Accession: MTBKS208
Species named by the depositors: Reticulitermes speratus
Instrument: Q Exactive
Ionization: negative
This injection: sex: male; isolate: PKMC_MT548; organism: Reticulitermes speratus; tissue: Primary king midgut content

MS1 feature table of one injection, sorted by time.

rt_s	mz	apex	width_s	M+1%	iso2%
627	305.2155	1.4e4	21	-	-
629	788.9754	2.7e4	46	-	-
629	351.9048	1.8e4	57	-	-
632	320.9073	1.5e4	14	-	-
634	311.2231	1.9e4	16	-	-
634	241.8824	1.8e4	25	-	-
634	463.8511	1.6e4	14	-	-
634	348.8696	1.5e4	15	-	-
636	469.7801	3.6e4	17	-	-
636	428.8813	2.8e4	12	-	-
636	498.7842	2.5e4	18	-	-
636	227.8939	2.3e4	27	-	-
636	442.1658	1.8e4	29	-	-
636	311.8516	1.8e4	68	-	-
636	434.8929	1.7e4	17	-	-
636	353.8545	1.5e4	17	-	-
636	431.8787	1.5e4	33	-	-
638	370.9313	1.4e4	52	-	-
638	350.9234	1.3e4	65	-	-
638	278.9872	1.3e4	73	-	-
640	453.8575	2.6e4	21	-	-
640	249.1495	2.1e4	19	-	-
640	409.1452	2.0e4	8	-	-
640	338.8744	1.6e4	26	-	-
640	349.9053	1.5e4	36	-	-
640	326.8520	1.3e4	33	98	-
642	271.9706	2.5e4	12	-	-
642	488.3589	2.0e4	10	-	-
642	283.9294	1.7e4	105	-	-
642	566.7722	1.7e4	20	-	-
642	279.8567	1.5e4	37	-	-
642	325.8621	1.4e4	65	-	-
644	299.9602	1.4e4	51	-	-
644	495.8446	1.3e4	25	-	-
646	236.9290	2.5e4	27	-	-
650	295.2278	2.8e4	19	-	-
650	536.8047	1.5e4	30	-	-
652	346.0556	3.3e4	86	-	-
652	420.8924	1.6e4	65	-	-
652	412.8654	1.5e4	36	-	-
